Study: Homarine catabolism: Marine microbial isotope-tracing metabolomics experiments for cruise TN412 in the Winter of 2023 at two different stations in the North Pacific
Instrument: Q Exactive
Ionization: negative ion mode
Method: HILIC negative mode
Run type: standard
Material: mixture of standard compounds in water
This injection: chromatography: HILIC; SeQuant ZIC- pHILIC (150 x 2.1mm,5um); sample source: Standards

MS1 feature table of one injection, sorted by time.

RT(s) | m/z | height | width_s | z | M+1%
865 | 230.967 | 3.8e4 | 15 | - | -
865 | 242.933 | 3.7e4 | 15 | - | -
865 | 221.445 | 3.5e4 | 15 | - | -
865 | 133.032 | 2.6e4 | 4 | - | -
865 | 221.439 | 6.2e4 | 15 | - | -
865 | 80.916 | 3.4e4 | 6 | - | -
865 | 254.924 | 3.3e4 | 15 | - | -
865 | 250.963 | 2.9e4 | 6 | - | -
866 | 256.424 | 4.8e4 | 22 | - | -
866 | 257.948 | 4.0e4 | 9 | - | -
867 | 74.024 | 4.1e4 | 11 | - | -
867 | 94.037 | 3.2e4 | 20 | - | -
867 | 82.960 | 3.0e4 | 10 | - | -
869 | 311.398 | 5.5e4 | 24 | - | -
869 | 230.955 | 4.6e4 | 19 | - | -
869 | 221.943 | 3.1e4 | 11 | - | -
869 | 194.970 | 2.8e4 | 7 | - | -
870 | 256.922 | 6.0e4 | 23 | 2 | 46
870 | 102.055 | 4.0e4 | 21 | - | -
870 | 274.945 | 3.9e4 | 11 | - | -
871 | 255.923 | 6.5e4 | 13 | - | -
871 | 174.974 | 4.1e4 | 19 | - | -
871 | 283.629 | 3.7e4 | 11 | - | -
871 | 199.170 | 2.9e4 | 5 | - | -
872 | 169.098 | 3.4e4 | 13 | - | -
873 | 237.124 | 4.7e4 | 34 | - | -
873 | 151.039 | 4.7e4 | 20 | - | -
873 | 220.938 | 3.4e4 | 16 | - | -
874 | 180.521 | 7.1e4 | 6 | - | -
874 | 257.947 | 4.1e4 | 6 | - | -
875 | 107.049 | 4.2e4 | 8 | - | -
877 | 141.000 | 1.0e5 | 5 | - | -
877 | 402.031 | 4.6e4 | 9 | - | -
877 | 96.976 | 4.0e4 | 32 | - | -
878 | 363.054 | 4.9e4 | 13 | - | -
878 | 230.897 | 4.7e4 | 10 | - | -
878 | 86.024 | 4.3e4 | 7 | - | -
878 | 134.046 | 4.3e4 | 6 | - | -
878 | 115.003 | 2.9e4 | 7 | - | -
878 | 263.475 | 9.7e4 | 19 | - | -
878 | 310.898 | 4.7e4 | 43 | - | -
878 | 158.963 | 3.9e4 | 18 | - | -
879 | 220.970 | 5.8e4 | 16 | - | -
880 | 232.895 | 3.9e4 | 8 | - | -
880 | 219.175 | 3.8e4 | 22 | - | -
882 | 61.001 | 1.6e5 | 7 | - | -
882 | 103.039 | 2.9e4 | 6 | - | -
883 | 527.958 | 1.4e5 | 15 | - | -
884 | 71.013 | 1.5e5 | 11 | - | -
884 | 309.507 | 1.1e5 | 18 | - | -
884 | 342.908 | 6.2e4 | 11 | - | -
884 | 187.946 | 4.2e4 | 10 | - | -
884 | 120.056 | 4.1e4 | 5 | - | -
885 | 114.925 | 1.0e5 | 12 | - | -
885 | 284.918 | 9.1e4 | 11 | - | -
885 | 228.924 | 9.1e4 | 11 | - | -
885 | 286.915 | 7.4e4 | 12 | - | -
885 | 116.922 | 5.3e4 | 6 | - | -
886 | 109.040 | 1.6e5 | 10 | - | -
886 | 65.013 | 1.1e5 | 50 | - | -
886 | 68.013 | 7.0e4 | 8 | - | -
887 | 212.876 | 3.6e4 | 23 | - | -
888 | 107.035 | 1.1e5 | 19 | - | -
888 | 148.051 | 6.0e4 | 9 | - | -
889 | 146.024 | 4.3e4 | 55 | - | -
890 | 61.017 | 7.3e4 | 17 | - | -
890 | 61.027 | 6.3e4 | 18 | - | -
890 | 96.976 | 3.7e4 | 12 | - | -
890 | 199.170 | 3.5e4 | 24 | - | -
890 | 61.017 | 1.4e5 | 9 | - | -
890 | 168.981 | 5.2e4 | 10 | - | -
890 | 118.040 | 4.0e4 | 11 | - | -
892 | 80.916 | 4.1e4 | 28 | - | -
892 | 105.045 | 3.6e4 | 5 | - | -
893 | 141.001 | 1.0e5 | 40 | - | -
893 | 220.944 | 5.5e4 | 11 | - | -
893 | 198.956 | 5.4e4 | 26 | - | -
893 | 256.424 | 2.8e4 | 7 | - | -
894 | 211.278 | 3.7e4 | 10 | - | -
894 | 93.000 | 3.4e4 | 8 | - | -
895 | 102.055 | 5.4e4 | 20 | - | -
895 | 129.055 | 5.0e4 | 41 | - | -
895 | 194.905 | 4.1e4 | 16 | - | -
895 | 230.955 | 3.9e4 | 15 | - | -
896 | 151.039 | 5.5e4 | 24 | - | -
896 | 255.923 | 5.4e4 | 19 | - | -
896 | 134.046 | 4.5e4 | 14 | - | -
896 | 228.070 | 3.5e4 | 9 | - | -
896 | 221.445 | 3.4e4 | 6 | - | -
897 | 193.973 | 5.9e4 | 7 | - | -
897 | 312.397 | 5.7e4 | 7 | - | -
897 | 158.963 | 4.5e4 | 9 | - | -
897 | 208.949 | 4.0e4 | 15 | - | -
897 | 215.009 | 3.6e4 | 9 | - | -
897 | 220.938 | 3.5e4 | 9 | - | -
897 | 300.924 | 3.0e4 | 7 | - | -
898 | 311.897 | 4.8e4 | 21 | - | -
898 | 254.924 | 3.8e4 | 7 | - | -
898 | 274.945 | 3.1e4 | 13 | - | -
898 | 124.118 | 3.0e4 | 12 | - | -
898 | 288.958 | 2.8e4 | 12 | - | -
899 | 256.947 | 8.1e4 | 19 | - | -
899 | 74.024 | 4.4e4 | 20 | - | -
900 | 156.000 | 6.5e4 | 10 | - | -
900 | 263.912 | 3.8e4 | 7 | - | -
900 | 174.974 | 3.5e4 | 16 | - | -
900 | 169.098 | 2.9e4 | 7 | - | -
901 | 145.123 | 3.5e4 | 14 | - | -
902 | 90.009 | 2.7e4 | 6 | - | -
903 | 105.045 | 6.7e4 | 5 | - | -
903 | 163.062 | 6.3e4 | 8 | - | -
903 | 121.051 | 5.7e4 | 9 | - | -
903 | 130.040 | 4.8e4 | 12 | - | -
903 | 123.055 | 4.7e4 | 8 | - | -
903 | 134.035 | 4.4e4 | 6 | - | -
903 | 150.067 | 3.6e4 | 9 | - | -
903 | 120.056 | 8.0e4 | 9 | - | -
903 | 148.051 | 6.4e4 | 7 | - | -
903 | 92.024 | 6.3e4 | 12 | - | -
903 | 61.027 | 5.1e4 | 10 | - | -
903 | 118.040 | 3.8e4 | 11 | - | -
905 | 212.989 | 8.7e4 | 19 | - | -
905 | 231.000 | 5.1e4 | 12 | - | -
905 | 110.035 | 3.4e4 | 7 | - | -
907 | 126.988 | 4.8e4 | 16 | - | -
907 | 111.008 | 4.6e4 | 15 | - | -
907 | 221.937 | 4.2e4 | 9 | - | -
908 | 305.069 | 1.1e5 | 8 | - | -
908 | 136.051 | 5.5e4 | 8 | - | -
908 | 145.051 | 4.6e4 | 10 | - | -
908 | 124.051 | 4.5e4 | 11 | - | -
909 | 61.017 | 1.3e5 | 8 | - | -
909 | 690.091 | 6.3e4 | 16 | - | -
909 | 86.024 | 5.8e4 | 44 | - | -
909 | 344.542 | 4.0e4 | 8 | - | -
910 | 214.080 | 1.6e5 | 38 | - | -
911 | 61.027 | 6.6e4 | 9 | - | -
911 | 283.629 | 4.3e4 | 37 | - | -
912 | 236.941 | 5.1e4 | 9 | - | -
912 | 112.985 | 2.8e4 | 8 | - | -
913 | 344.040 | 1.4e5 | 13 | - | -
913 | 355.025 | 7.5e4 | 18 | - | -
914 | 74.024 | 5.2e4 | 27 | - | -
915 | 178.950 | 1.4e5 | 9 | - | -
915 | 134.960 | 3.6e4 | 6 | - | -
915 | 298.888 | 3.3e4 | 5 | - | -
915 | 157.011 | 4.2e4 | 15 | - | -
916 | 96.976 | 9.7e4 | 10 | - | -
916 | 184.985 | 5.2e4 | 23 | - | -
916 | 152.917 | 4.6e4 | 19 | - | -
916 | 139.969 | 3.5e4 | 7 | - | -
918 | 176.932 | 6.1e4 | 22 | - | -
918 | 234.923 | 5.6e4 | 13 | - | -
918 | 97.958 | 5.4e4 | 10 | - | -
918 | 145.051 | 5.1e4 | 10 | - | -
918 | 258.908 | 4.2e4 | 7 | - | -
918 | 253.922 | 4.0e4 | 11 | - | -
918 | 211.278 | 4.0e4 | 16 | - | -
918 | 310.912 | 3.0e4 | 9 | - | -
919 | 61.036 | 7.3e4 | 27 | - | -
919 | 138.937 | 6.5e4 | 18 | - | -
919 | 98.963 | 5.7e4 | 11 | - | -
919 | 237.124 | 5.5e4 | 26 | - | -
919 | 196.928 | 5.0e4 | 21 | - | -
919 | 314.866 | 4.1e4 | 6 | - | -
919 | 124.120 | 3.7e4 | 9 | - | -
920 | 118.941 | 6.7e4 | 17 | - | -
920 | 216.897 | 6.1e4 | 12 | - | -
920 | 117.018 | 6.0e4 | 74 | - | -
920 | 210.908 | 3.2e4 | 12 | - | -
920 | 212.876 | 2.8e4 | 9 | - | -
921 | 107.035 | 1.5e5 | 10 | - | -
921 | 68.013 | 1.2e5 | 24 | - | -
921 | 92.024 | 1.1e5 | 9 | - | -
921 | 82.040 | 7.6e4 | 6 | - | -
921 | 82.029 | 7.0e4 | 21 | - | -
921 | 292.914 | 4.0e4 | 13 | - | -
921 | 136.051 | 3.9e4 | 10 | - | -
922 | 256.877 | 3.8e4 | 14 | - | -
923 | 121.028 | 1.4e5 | 407 | - | -
923 | 252.921 | 1.1e5 | 19 | - | -
923 | 61.027 | 8.3e4 | 25 | - | -
923 | 195.931 | 5.4e4 | 18 | - | -
925 | 254.919 | 4.2e4 | 18 | - | -
926 | 96.969 | 6.7e4 | 42 | - | -
926 | 102.055 | 4.1e4 | 41 | - | -
926 | 169.098 | 2.3e4 | 5 | - | -
928 | 145.123 | 3.4e4 | 22 | - | -
930 | 61.004 | 5.8e4 | 10 | - | -
930 | 311.398 | 3.7e4 | 6 | - | -
931 | 135.970 | 3.3e4 | 9 | - | -
932 | 107.035 | 1.3e5 | 14 | - | -
933 | 115.039 | 7.9e4 | 62 | - | -
933 | 88.987 | 5.8e4 | 16 | - | -
933 | 158.963 | 5.5e4 | 19 | - | -
933 | 310.898 | 4.2e4 | 7 | - | -
933 | 80.916 | 4.1e4 | 12 | - | -
934 | 151.039 | 5.1e4 | 23 | - | -
934 | 253.924 | 4.2e4 | 19 | - | -
935 | 114.934 | 4.4e4 | 42 | - | -
